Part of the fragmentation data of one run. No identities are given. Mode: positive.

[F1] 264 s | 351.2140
* (95.010,34%)
* (111.113,18%)
* (125.016,50%)
* (137.051,22%)
* (155.028,17%)
* (163.070,18%)
* (165.048,25%)
* (169.042,26%)
* (181.045,100%)
* (183.057,36%)
* (195.060,66%)
* (207.064,15%)
* (221.077,27%)
* (221.151,16%)
* (251.156,20%)
* (263.160,18%)
* (265.179,15%)
* (305.176,18%)
* (331.306,42%)
* (335.226,15%)
* (349.216,24%)
* (351.215,76%)

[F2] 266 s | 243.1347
* (79.044,14%)
* (84.080,20%)
* (95.080,10%)
* (97.094,13%)
* (107.080,9%)
* (109.096,7%)
* (120.077,18%)
* (125.093,21%)
* (137.090,8%)
* (144.981,7%)
* (151.045,7%)
* (161.129,7%)
* (185.073,11%)
* (186.995,23%)
* (189.110,18%)
* (189.153,8%)
* (208.172,8%)
* (209.194,14%)
* (228.998,11%)
* (233.192,10%)
* (235.058,8%)
* (243.134,100%)

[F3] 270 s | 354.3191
* (79.015,13%)
* (83.073,12%)
* (85.095,15%)
* (93.027,10%)
* (95.008,43%)
* (113.016,14%)
* (117.067,10%)
* (123.040,10%)
* (125.011,11%)
* (125.125,13%)
* (135.078,17%)
* (137.051,15%)
* (149.097,18%)
* (169.046,11%)
* (183.060,13%)
* (253.177,10%)
* (267.195,16%)
* (313.293,37%)
* (331.307,100%)
* (332.306,36%)
* (349.312,10%)
* (352.212,12%)

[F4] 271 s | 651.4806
* (81.066,4%)
* (109.021,7%)
* (125.016,10%)
* (153.049,4%)
* (167.024,4%)
* (228.085,4%)
* (235.165,4%)
* (237.146,5%)
* (249.186,4%)
* (319.219,6%)
* (320.233,5%)
* (321.239,26%)
* (323.265,4%)
* (334.211,5%)
* (335.219,21%)
* (336.230,6%)
* (337.236,100%)
* (338.246,15%)
* (339.248,5%)
* (351.218,24%)
* (352.217,6%)
* (353.232,7%)

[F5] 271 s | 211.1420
* (81.062,9%)
* (85.021,8%)
* (86.089,22%)
* (86.116,5%)
* (88.016,3%)
* (90.009,3%)
* (102.967,4%)
* (109.091,4%)
* (138.123,4%)
* (142.130,3%)
* (149.128,6%)
* (154.072,8%)
* (155.149,4%)
* (164.991,3%)
* (169.160,4%)
* (169.976,4%)
* (175.091,3%)
* (176.106,4%)
* (183.145,12%)
* (187.119,4%)
* (197.133,4%)
* (211.142,100%)

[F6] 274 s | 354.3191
* (75.017,15%)
* (76.998,16%)
* (79.014,25%)
* (85.092,18%)
* (95.010,65%)
* (97.096,24%)
* (113.022,20%)
* (117.068,31%)
* (121.064,24%)
* (125.016,39%)
* (131.085,52%)
* (139.034,16%)
* (147.083,14%)
* (149.095,31%)
* (267.193,20%)
* (313.294,80%)
* (314.296,17%)
* (331.303,100%)
* (332.304,28%)
* (349.317,26%)
* (352.217,15%)
* (354.321,32%)

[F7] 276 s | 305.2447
* (81.064,18%)
* (95.044,31%)
* (109.095,25%)
* (137.005,18%)
* (152.996,34%)
* (155.018,29%)
* (166.055,18%)
* (171.011,58%)
* (189.036,16%)
* (195.116,15%)
* (211.124,18%)
* (219.048,19%)
* (223.118,26%)
* (239.112,51%)
* (241.892,14%)
* (251.234,15%)
* (253.207,14%)
* (257.174,15%)
* (273.197,15%)
* (274.901,15%)
* (299.120,17%)
* (305.248,100%)

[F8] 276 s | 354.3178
* (76.996,18%)
* (79.014,28%)
* (93.028,12%)
* (95.009,33%)
* (103.051,9%)
* (107.046,10%)
* (113.021,10%)
* (117.066,14%)
* (123.035,7%)
* (125.017,8%)
* (125.130,8%)
* (131.084,31%)
* (135.079,12%)
* (147.080,14%)
* (169.041,12%)
* (313.291,43%)
* (314.300,9%)
* (331.300,100%)
* (332.305,20%)
* (349.312,22%)
* (350.312,8%)
* (352.215,15%)

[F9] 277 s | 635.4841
* (139.032,14%)
* (153.051,12%)
* (167.027,9%)
* (186.995,8%)
* (193.082,10%)
* (195.096,11%)
* (199.059,9%)
* (207.094,14%)
* (249.182,8%)
* (251.164,8%)
* (263.196,11%)
* (264.205,9%)
* (305.245,15%)
* (311.209,8%)
* (319.224,100%)
* (320.229,18%)
* (321.236,88%)
* (322.242,18%)
* (335.216,26%)
* (337.234,100%)
* (338.231,25%)
* (351.210,26%)

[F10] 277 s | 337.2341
* (125.016,77%)
* (126.018,9%)
* (137.050,28%)
* (139.032,17%)
* (143.025,9%)
* (151.069,11%)
* (153.045,12%)
* (165.048,9%)
* (167.062,19%)
* (179.066,11%)
* (181.079,9%)
* (193.078,19%)
* (193.118,12%)
* (195.096,13%)
* (207.098,14%)
* (207.132,10%)
* (221.147,15%)
* (235.164,20%)
* (249.182,61%)
* (319.226,18%)
* (335.219,46%)
* (337.233,100%)

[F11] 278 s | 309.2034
* (81.062,25%)
* (95.080,21%)
* (97.092,16%)
* (105.061,19%)
* (109.093,16%)
* (125.017,45%)
* (137.004,15%)
* (138.980,14%)
* (155.023,36%)
* (171.010,100%)
* (172.017,15%)
* (189.024,16%)
* (223.112,24%)
* (224.114,31%)
* (225.104,15%)
* (235.172,20%)
* (239.109,25%)
* (240.115,15%)
* (261.132,15%)
* (267.191,19%)
* (307.215,55%)
* (307.263,16%)

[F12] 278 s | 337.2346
* (125.016,91%)
* (137.052,22%)
* (139.031,23%)
* (151.068,17%)
* (153.048,18%)
* (165.054,14%)
* (167.065,16%)
* (179.104,17%)
* (181.079,12%)
* (193.082,10%)
* (193.115,11%)
* (195.097,11%)
* (207.095,28%)
* (207.133,9%)
* (221.152,12%)
* (235.165,21%)
* (249.144,9%)
* (249.181,50%)
* (250.185,10%)
* (319.227,10%)
* (335.218,43%)
* (337.234,100%)

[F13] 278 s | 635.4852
* (125.018,8%)
* (139.033,8%)
* (179.103,6%)
* (193.080,6%)
* (193.155,8%)
* (205.036,7%)
* (235.134,5%)
* (250.183,6%)
* (309.193,6%)
* (319.225,56%)
* (320.229,14%)
* (321.240,93%)
* (322.240,20%)
* (323.238,10%)
* (335.215,19%)
* (336.219,6%)
* (337.235,100%)
* (338.244,18%)
* (351.209,13%)
* (352.213,9%)
* (353.205,6%)
* (353.234,10%)

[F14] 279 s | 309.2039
* (97.107,15%)
* (121.009,14%)
* (125.015,32%)
* (127.071,28%)
* (131.975,15%)
* (139.035,32%)
* (152.999,23%)
* (155.015,23%)
* (171.011,85%)
* (179.065,18%)
* (211.167,32%)
* (221.147,15%)
* (223.101,16%)
* (235.170,19%)
* (239.112,23%)
* (247.078,15%)
* (253.180,16%)
* (275.696,14%)
* (293.208,19%)
* (294.156,15%)
* (307.223,59%)
* (309.207,100%)

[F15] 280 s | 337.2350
* (125.017,60%)
* (136.047,9%)
* (137.052,11%)
* (139.032,15%)
* (153.045,13%)
* (167.063,12%)
* (179.064,30%)
* (179.102,9%)
* (181.081,11%)
* (193.084,28%)
* (207.096,22%)
* (207.134,13%)
* (221.113,17%)
* (221.151,10%)
* (223.130,11%)
* (235.163,18%)
* (249.181,64%)
* (250.186,13%)
* (263.198,9%)
* (319.225,20%)
* (335.219,43%)
* (337.235,100%)

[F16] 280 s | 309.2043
* (85.020,41%)
* (85.069,18%)
* (93.025,25%)
* (109.092,15%)
* (123.039,22%)
* (125.022,15%)
* (127.066,15%)
* (150.062,21%)
* (165.053,16%)
* (171.011,57%)
* (172.015,19%)
* (189.028,17%)
* (195.108,15%)
* (223.113,45%)
* (235.170,31%)
* (239.108,28%)
* (266.056,14%)
* (267.194,31%)
* (293.207,30%)
* (307.218,71%)
* (307.258,14%)
* (309.205,100%)

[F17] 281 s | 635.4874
* (125.018,10%)
* (151.070,4%)
* (165.043,4%)
* (181.043,5%)
* (195.097,6%)
* (207.097,4%)
* (249.178,4%)
* (263.196,5%)
* (319.223,49%)
* (320.228,10%)
* (321.241,88%)
* (322.250,10%)
* (323.218,9%)
* (323.249,5%)
* (333.201,6%)
* (335.219,14%)
* (336.221,7%)
* (337.107,4%)
* (337.235,100%)
* (338.233,20%)
* (339.250,8%)
* (351.209,11%)

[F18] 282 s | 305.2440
* (93.060,13%)
* (118.023,12%)
* (121.017,12%)
* (151.143,10%)
* (153.002,11%)
* (155.018,31%)
* (157.090,12%)
* (167.036,11%)
* (169.036,14%)
* (171.012,83%)
* (171.049,14%)
* (185.142,11%)
* (189.025,14%)
* (204.122,17%)
* (223.114,31%)
* (232.094,10%)
* (239.118,17%)
* (253.001,14%)
* (260.150,10%)
* (279.236,10%)
* (303.237,13%)
* (305.241,100%)

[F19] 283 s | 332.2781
* (76.997,38%)
* (81.056,30%)
* (83.078,35%)
* (85.060,30%)
* (93.059,37%)
* (95.012,40%)
* (95.043,84%)
* (95.078,66%)
* (99.077,49%)
* (107.078,31%)
* (135.111,32%)
* (137.124,32%)
* (152.995,45%)
* (171.011,100%)
* (189.025,28%)
* (205.039,29%)
* (221.147,50%)
* (221.186,35%)
* (223.112,28%)
* (279.228,43%)
* (295.232,30%)
* (307.214,97%)

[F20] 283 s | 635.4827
* (125.013,7%)
* (139.033,6%)
* (167.073,7%)
* (207.096,8%)
* (209.028,7%)
* (223.134,6%)
* (237.141,8%)
* (277.214,10%)
* (319.220,58%)
* (320.227,17%)
* (321.239,100%)
* (322.242,17%)
* (323.220,8%)
* (323.253,11%)
* (335.219,30%)
* (336.215,8%)
* (337.118,7%)
* (337.196,6%)
* (337.235,81%)
* (338.230,26%)
* (351.209,13%)
* (369.187,6%)

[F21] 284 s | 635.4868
* (125.013,10%)
* (151.067,7%)
* (153.049,6%)
* (167.070,5%)
* (193.080,5%)
* (195.057,5%)
* (235.167,5%)
* (236.151,5%)
* (237.145,6%)
* (303.214,6%)
* (319.220,45%)
* (320.227,14%)
* (321.240,98%)
* (322.244,27%)
* (323.223,9%)
* (324.223,5%)
* (335.218,18%)
* (337.234,100%)
* (338.237,17%)
* (349.217,5%)
* (351.215,13%)
* (353.224,5%)

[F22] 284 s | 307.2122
* (121.009,10%)
* (125.017,16%)
* (137.005,13%)
* (137.118,10%)
* (139.030,20%)
* (152.994,18%)
* (155.016,23%)
* (164.949,8%)
* (165.050,19%)
* (169.054,11%)
* (171.012,100%)
* (186.062,9%)
* (189.028,14%)
* (212.137,9%)
* (221.151,12%)
* (223.116,36%)
* (227.057,8%)
* (239.102,16%)
* (245.972,8%)
* (305.045,8%)
* (305.212,24%)
* (305.245,40%)

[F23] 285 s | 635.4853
* (125.015,15%)
* (151.066,8%)
* (153.049,6%)
* (179.066,5%)
* (249.144,5%)
* (305.243,8%)
* (307.189,6%)
* (307.226,8%)
* (308.218,5%)
* (319.226,58%)
* (320.231,15%)
* (321.240,100%)
* (322.244,16%)
* (323.231,12%)
* (324.253,9%)
* (335.221,22%)
* (337.200,13%)
* (337.236,95%)
* (338.241,15%)
* (339.241,12%)
* (351.209,13%)
* (353.237,6%)

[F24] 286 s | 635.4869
* (125.012,8%)
* (137.054,6%)
* (139.031,9%)
* (151.068,9%)
* (179.104,6%)
* (223.132,6%)
* (235.130,7%)
* (305.240,6%)
* (319.225,79%)
* (320.227,23%)
* (321.238,100%)
* (322.243,18%)
* (323.219,9%)
* (323.249,11%)
* (333.204,8%)
* (334.215,6%)
* (335.220,15%)
* (337.205,9%)
* (337.237,78%)
* (338.245,13%)
* (339.248,10%)
* (351.219,10%)

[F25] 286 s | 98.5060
* (86.000,14%)
* (86.998,45%)
* (88.015,26%)
* (96.003,100%)

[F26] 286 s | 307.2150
* (81.064,13%)
* (97.093,13%)
* (153.001,11%)
* (155.015,20%)
* (168.988,13%)
* (171.010,100%)
* (172.987,10%)
* (174.994,10%)
* (180.048,11%)
* (193.169,13%)
* (197.130,11%)
* (201.045,12%)
* (221.145,18%)
* (223.115,41%)
* (239.095,27%)
* (241.119,11%)
* (251.792,12%)
* (263.195,12%)
* (278.220,19%)
* (305.037,12%)
* (305.206,44%)
* (305.246,55%)

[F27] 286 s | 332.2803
* (81.063,100%)
* (83.077,67%)
* (85.057,62%)
* (93.064,42%)
* (109.095,57%)
* (111.078,42%)
* (121.097,54%)
* (124.118,38%)
* (125.054,41%)
* (131.084,35%)
* (138.088,31%)
* (139.072,50%)
* (141.056,39%)
* (155.017,34%)
* (165.047,42%)
* (171.000,39%)
* (179.069,43%)
* (221.191,42%)
* (239.061,33%)
* (279.231,43%)
* (280.237,58%)
* (307.215,42%)

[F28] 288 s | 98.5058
* (86.998,23%)
* (88.016,20%)
* (90.938,5%)
* (95.004,8%)
* (96.003,100%)

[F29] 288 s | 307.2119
* (121.012,6%)
* (123.112,6%)
* (125.014,15%)
* (133.057,6%)
* (139.032,11%)
* (152.992,10%)
* (155.015,15%)
* (165.048,11%)
* (168.980,6%)
* (171.010,100%)
* (181.078,7%)
* (189.044,6%)
* (195.080,7%)
* (199.031,6%)
* (210.027,6%)
* (212.139,6%)
* (223.119,17%)
* (239.111,28%)
* (246.222,6%)
* (305.208,38%)
* (305.241,51%)
* (307.216,52%)

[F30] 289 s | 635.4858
* (125.017,6%)
* (151.070,4%)
* (165.086,5%)
* (179.063,4%)
* (181.080,4%)
* (223.122,4%)
* (249.182,5%)
* (277.216,4%)
* (305.228,4%)
* (309.202,4%)
* (319.224,61%)
* (320.229,22%)
* (321.238,97%)
* (322.245,20%)
* (323.215,11%)
* (323.252,15%)
* (333.198,5%)
* (335.216,18%)
* (337.235,100%)
* (338.244,15%)
* (351.215,6%)
* (353.231,5%)

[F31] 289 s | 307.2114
* (101.057,9%)
* (121.008,10%)
* (137.073,11%)
* (143.037,11%)
* (145.067,10%)
* (155.009,13%)
* (167.057,13%)
* (169.045,10%)
* (171.011,92%)
* (172.013,25%)
* (172.070,9%)
* (182.157,10%)
* (183.169,9%)
* (223.115,45%)
* (239.110,52%)
* (263.179,10%)
* (287.219,10%)
* (303.182,12%)
* (305.165,10%)
* (305.208,67%)
* (305.245,100%)
* (307.213,58%)

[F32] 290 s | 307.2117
* (119.050,8%)
* (125.016,15%)
* (137.007,10%)
* (139.025,12%)
* (143.026,8%)
* (152.998,22%)
* (155.013,17%)
* (166.060,8%)
* (171.012,100%)
* (172.015,19%)
* (173.007,8%)
* (191.101,8%)
* (223.118,26%)
* (239.121,10%)
* (240.135,9%)
* (257.087,8%)
* (257.165,9%)
* (285.201,16%)
* (299.681,9%)
* (305.165,10%)
* (305.201,42%)
* (305.244,60%)

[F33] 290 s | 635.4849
* (125.016,16%)
* (137.055,10%)
* (139.029,6%)
* (165.086,7%)
* (179.068,6%)
* (181.078,6%)
* (193.080,7%)
* (249.140,6%)
* (249.181,4%)
* (277.209,8%)
* (307.212,5%)
* (319.223,81%)
* (320.223,18%)
* (321.239,89%)
* (322.248,15%)
* (323.250,14%)
* (333.200,6%)
* (335.218,11%)
* (337.234,100%)
* (338.242,16%)
* (351.213,9%)
* (353.232,8%)

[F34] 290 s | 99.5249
* (79.015,12%)
* (88.008,7%)
* (90.942,4%)
* (96.004,71%)
* (97.021,100%)

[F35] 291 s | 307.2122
* (95.043,9%)
* (110.999,8%)
* (139.034,27%)
* (149.021,8%)
* (153.004,13%)
* (156.992,8%)
* (157.016,8%)
* (158.073,8%)
* (165.048,10%)
* (171.009,100%)
* (190.020,8%)
* (209.243,11%)
* (223.119,36%)
* (231.080,8%)
* (239.111,35%)
* (240.111,13%)
* (249.103,8%)
* (269.210,10%)
* (305.175,12%)
* (305.215,50%)
* (305.247,73%)
* (307.213,56%)

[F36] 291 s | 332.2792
* (79.102,38%)
* (83.035,52%)
* (83.079,38%)
* (91.048,100%)
* (93.063,55%)
* (95.013,73%)
* (99.036,46%)
* (109.097,79%)
* (111.075,40%)
* (119.080,40%)
* (125.024,40%)
* (135.058,55%)
* (135.072,40%)
* (153.086,83%)
* (155.017,62%)
* (165.051,47%)
* (171.009,85%)
* (179.069,86%)
* (211.203,48%)
* (223.117,44%)
* (279.224,39%)
* (309.719,46%)

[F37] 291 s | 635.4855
* (83.077,5%)
* (123.041,4%)
* (125.017,11%)
* (137.054,7%)
* (167.027,4%)
* (179.073,4%)
* (249.188,4%)
* (277.211,6%)
* (317.212,4%)
* (319.226,74%)
* (320.227,13%)
* (321.238,100%)
* (322.245,11%)
* (323.214,15%)
* (323.241,7%)
* (333.202,4%)
* (335.220,13%)
* (336.227,4%)
* (337.237,64%)
* (338.236,12%)
* (339.248,7%)
* (351.212,8%)

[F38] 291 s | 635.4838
* (123.035,4%)
* (125.014,7%)
* (137.051,3%)
* (153.048,4%)
* (179.067,4%)
* (181.083,3%)
* (193.079,3%)
* (249.180,3%)
* (305.203,3%)
* (319.224,50%)
* (320.226,15%)
* (321.239,75%)
* (322.244,16%)
* (323.220,12%)
* (323.249,10%)
* (333.204,4%)
* (335.219,7%)
* (337.235,100%)
* (338.234,14%)
* (339.247,4%)
* (351.211,5%)
* (353.215,3%)

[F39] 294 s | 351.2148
* (107.008,21%)
* (115.052,10%)
* (125.013,14%)
* (131.087,13%)
* (135.036,13%)
* (153.164,15%)
* (154.070,12%)
* (167.028,56%)
* (176.114,11%)
* (181.045,59%)
* (209.075,19%)
* (231.072,10%)
* (236.096,14%)
* (288.195,10%)
* (295.276,21%)
* (313.293,50%)
* (319.721,12%)
* (331.304,100%)
* (349.200,31%)
* (349.269,20%)
* (349.316,21%)
* (351.217,51%)

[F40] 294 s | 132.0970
* (86.090,100%)
* (87.092,6%)
* (94.005,8%)
* (108.903,4%)
* (113.967,6%)
* (132.096,12%)

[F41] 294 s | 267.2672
* (81.063,18%)
* (83.078,49%)
* (95.043,12%)
* (95.079,48%)
* (107.081,12%)
* (109.093,31%)
* (113.050,11%)
* (125.053,25%)
* (135.104,13%)
* (139.108,11%)
* (155.141,20%)
* (163.022,11%)
* (203.140,17%)
* (207.199,11%)
* (212.145,27%)
* (216.135,11%)
* (219.107,11%)
* (221.149,100%)
* (230.152,12%)
* (233.160,12%)
* (234.132,11%)
* (267.263,13%)

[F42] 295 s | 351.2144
* (77.001,14%)
* (79.012,18%)
* (93.032,19%)
* (97.095,20%)
* (103.051,14%)
* (117.067,37%)
* (125.013,17%)
* (131.086,47%)
* (147.079,23%)
* (149.099,15%)
* (165.088,19%)
* (167.027,62%)
* (181.043,59%)
* (195.062,15%)
* (207.053,14%)
* (309.205,15%)
* (313.293,37%)
* (331.302,100%)
* (333.246,15%)
* (349.249,16%)
* (349.313,40%)
* (351.212,50%)

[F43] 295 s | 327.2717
* (76.998,31%)
* (81.063,26%)
* (95.008,60%)
* (95.079,15%)
* (109.015,16%)
* (113.018,30%)
* (113.056,18%)
* (116.990,12%)
* (130.044,14%)
* (139.072,19%)
* (166.040,18%)
* (171.012,46%)
* (186.208,15%)
* (189.025,19%)
* (197.089,16%)
* (217.089,14%)
* (231.055,15%)
* (231.177,18%)
* (273.222,15%)
* (293.250,14%)
* (307.205,15%)
* (327.271,100%)

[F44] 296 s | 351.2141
* (75.017,13%)
* (79.014,24%)
* (81.064,13%)
* (85.094,13%)
* (95.010,22%)
* (113.020,22%)
* (117.066,33%)
* (122.027,19%)
* (125.017,37%)
* (135.080,19%)
* (147.082,23%)
* (149.093,26%)
* (155.034,13%)
* (167.027,38%)
* (179.064,17%)
* (181.045,61%)
* (209.077,20%)
* (313.292,68%)
* (331.306,100%)
* (349.196,18%)
* (349.313,44%)
* (351.215,37%)

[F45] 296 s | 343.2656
* (81.063,39%)
* (95.009,91%)
* (95.080,34%)
* (97.096,41%)
* (109.097,50%)
* (110.064,16%)
* (117.028,27%)
* (121.026,22%)
* (135.125,21%)
* (143.047,32%)
* (173.058,18%)
* (184.115,16%)
* (203.031,16%)
* (217.033,19%)
* (221.034,20%)
* (244.137,16%)
* (249.257,18%)
* (301.223,35%)
* (324.249,40%)
* (325.256,51%)
* (341.250,100%)
* (343.265,41%)

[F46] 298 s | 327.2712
* (76.997,24%)
* (85.090,19%)
* (93.029,14%)
* (95.007,45%)
* (95.079,23%)
* (96.010,25%)
* (99.043,31%)
* (113.023,26%)
* (131.086,17%)
* (155.141,14%)
* (186.993,14%)
* (195.109,13%)
* (197.133,22%)
* (212.955,15%)
* (231.089,31%)
* (246.227,15%)
* (282.246,17%)
* (285.281,35%)
* (286.287,16%)
* (303.284,17%)
* (325.136,15%)
* (327.271,100%)

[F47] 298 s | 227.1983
* (83.042,11%)
* (84.076,14%)
* (85.094,13%)
* (95.079,22%)
* (97.093,11%)
* (111.074,21%)
* (111.108,13%)
* (114.081,12%)
* (117.070,9%)
* (125.062,11%)
* (142.028,12%)
* (148.036,11%)
* (156.004,11%)
* (185.166,11%)
* (186.105,20%)
* (193.102,11%)
* (203.114,11%)
* (209.185,18%)
* (211.205,11%)
* (212.144,42%)
* (221.148,100%)
* (227.195,53%)

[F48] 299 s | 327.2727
* (76.999,21%)
* (78.001,10%)
* (81.062,20%)
* (85.094,8%)
* (95.009,77%)
* (97.006,10%)
* (113.020,24%)
* (117.034,17%)
* (134.106,10%)
* (139.111,9%)
* (169.158,8%)
* (171.010,21%)
* (183.178,11%)
* (183.215,10%)
* (218.126,10%)
* (218.204,12%)
* (261.137,9%)
* (272.106,9%)
* (279.915,15%)
* (301.212,9%)
* (302.126,10%)
* (327.273,100%)

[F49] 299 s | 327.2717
* (76.998,28%)
* (81.027,19%)
* (81.065,15%)
* (85.020,14%)
* (95.009,72%)
* (98.979,11%)
* (99.033,12%)
* (107.945,12%)
* (113.020,25%)
* (125.055,15%)
* (143.086,14%)
* (155.019,17%)
* (161.019,12%)
* (171.011,49%)
* (173.099,26%)
* (217.039,18%)
* (231.087,13%)
* (249.252,16%)
* (268.165,13%)
* (283.179,13%)
* (303.290,14%)
* (327.274,100%)

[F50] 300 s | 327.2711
* (76.996,22%)
* (85.021,15%)
* (85.095,14%)
* (95.009,100%)
* (96.011,17%)
* (109.097,15%)
* (113.020,38%)
* (115.046,9%)
* (143.096,12%)
* (161.096,9%)
* (166.091,10%)
* (166.941,9%)
* (171.008,26%)
* (177.011,11%)
* (231.083,15%)
* (249.265,9%)
* (257.109,11%)
* (261.262,11%)
* (264.143,10%)
* (277.197,10%)
* (285.269,15%)
* (327.269,91%)

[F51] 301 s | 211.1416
* (86.093,10%)
* (95.081,5%)
* (98.056,9%)
* (114.088,8%)
* (137.065,3%)
* (155.060,5%)
* (155.150,4%)
* (155.979,4%)
* (169.109,6%)
* (173.046,4%)
* (178.098,6%)
* (183.148,7%)
* (186.990,4%)
* (187.117,5%)
* (189.041,4%)
* (191.062,5%)
* (193.149,4%)
* (195.136,4%)
* (196.123,4%)
* (200.098,4%)
* (205.105,4%)
* (211.142,100%)

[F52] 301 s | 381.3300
* (101.017,3%)
* (111.032,7%)
* (113.067,4%)
* (129.041,11%)
* (133.011,4%)
* (145.039,13%)
* (169.077,5%)
* (249.187,4%)
* (251.065,4%)
* (295.220,4%)
* (312.149,4%)
* (335.290,4%)
* (337.208,4%)
* (347.244,4%)
* (348.296,4%)
* (355.765,4%)
* (358.207,4%)
* (359.243,4%)
* (365.247,5%)
* (368.755,5%)
* (379.278,4%)
* (381.329,100%)

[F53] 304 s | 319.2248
* (108.039,1%)
* (123.076,1%)
* (127.072,1%)
* (151.029,1%)
* (151.095,1%)
* (163.019,1%)
* (204.115,1%)
* (221.148,1%)
* (242.113,1%)
* (257.070,1%)
* (264.999,1%)
* (270.111,1%)
* (272.202,1%)
* (277.228,1%)
* (278.218,1%)
* (287.160,1%)
* (287.215,1%)
* (303.227,1%)
* (317.171,1%)
* (317.208,2%)
* (317.245,1%)
* (319.225,100%)

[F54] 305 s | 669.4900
* (123.040,10%)
* (125.014,14%)
* (137.051,18%)
* (154.058,9%)
* (155.017,10%)
* (168.978,8%)
* (171.009,26%)
* (181.084,10%)
* (250.183,10%)
* (337.235,100%)
* (338.235,24%)
* (339.249,16%)
* (352.215,9%)
* (353.228,42%)
* (354.241,12%)
* (355.241,49%)
* (356.249,25%)
* (368.273,10%)
* (383.258,10%)
* (401.304,8%)
* (643.590,10%)
* (645.580,10%)

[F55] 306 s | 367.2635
* (161.124,15%)
* (185.032,13%)
* (185.088,15%)
* (197.129,17%)
* (199.102,17%)
* (209.006,11%)
* (209.070,12%)
* (214.979,22%)
* (221.147,21%)
* (228.026,14%)
* (231.017,12%)
* (240.150,13%)
* (260.071,13%)
* (263.193,11%)
* (267.023,14%)
* (289.130,14%)
* (294.119,10%)
* (309.677,13%)
* (326.173,11%)
* (347.199,12%)
* (359.241,10%)
* (367.264,100%)

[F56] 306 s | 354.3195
* (75.020,12%)
* (76.998,30%)
* (79.014,20%)
* (93.029,19%)
* (95.010,31%)
* (107.046,12%)
* (113.021,16%)
* (117.069,27%)
* (121.063,10%)
* (131.084,50%)
* (135.079,18%)
* (147.080,15%)
* (149.094,12%)
* (163.111,9%)
* (313.293,67%)
* (314.294,24%)
* (331.305,100%)
* (332.305,24%)
* (333.303,11%)
* (349.314,37%)
* (350.321,12%)
* (354.319,28%)

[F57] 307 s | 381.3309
* (129.042,18%)
* (131.091,8%)
* (132.020,6%)
* (145.041,8%)
* (186.105,5%)
* (202.123,5%)
* (211.039,6%)
* (212.146,12%)
* (221.149,5%)
* (223.038,11%)
* (228.127,5%)
* (239.128,8%)
* (253.100,5%)
* (270.760,6%)
* (296.191,7%)
* (316.211,6%)
* (338.220,6%)
* (347.287,9%)
* (359.984,6%)
* (376.784,6%)
* (379.363,6%)
* (381.332,100%)

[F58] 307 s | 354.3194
* (75.018,20%)
* (76.997,20%)
* (79.014,21%)
* (85.094,7%)
* (93.029,11%)
* (95.009,40%)
* (97.096,7%)
* (113.021,16%)
* (117.067,21%)
* (121.063,9%)
* (131.084,39%)
* (135.080,10%)
* (145.099,10%)
* (147.081,16%)
* (149.094,11%)
* (153.091,6%)
* (313.293,54%)
* (314.293,10%)
* (331.303,100%)
* (332.305,25%)
* (349.313,18%)
* (354.321,20%)

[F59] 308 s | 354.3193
* (75.019,11%)
* (76.997,25%)
* (79.013,38%)
* (93.031,19%)
* (95.009,57%)
* (99.056,8%)
* (111.042,8%)
* (113.022,15%)
* (117.067,30%)
* (131.085,43%)
* (135.079,21%)
* (147.080,14%)
* (149.094,24%)
* (175.115,8%)
* (295.283,12%)
* (313.293,63%)
* (314.295,14%)
* (331.302,100%)
* (332.305,33%)
* (349.314,30%)
* (350.310,8%)
* (354.321,20%)

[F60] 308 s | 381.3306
* (85.019,8%)
* (111.033,15%)
* (129.044,40%)
* (131.023,6%)
* (131.037,10%)
* (144.974,7%)
* (145.020,9%)
* (145.038,23%)
* (187.996,6%)
* (201.123,7%)
* (202.982,7%)
* (203.964,13%)
* (211.057,6%)
* (232.023,7%)
* (248.183,7%)
* (249.310,7%)
* (277.043,6%)
* (319.224,13%)
* (328.230,7%)
* (339.258,6%)
* (347.239,9%)
* (381.330,100%)

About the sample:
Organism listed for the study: Homo sapiens
Mass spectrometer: maXis
Study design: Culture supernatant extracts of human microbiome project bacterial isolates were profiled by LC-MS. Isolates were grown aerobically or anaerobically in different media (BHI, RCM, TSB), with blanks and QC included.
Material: culture supernatant
Setting: aerobic
Method: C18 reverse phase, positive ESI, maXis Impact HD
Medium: tryptic soy broth
Extract: SPE, 100% methanol elution
Study: HMP cultures full set
Accession: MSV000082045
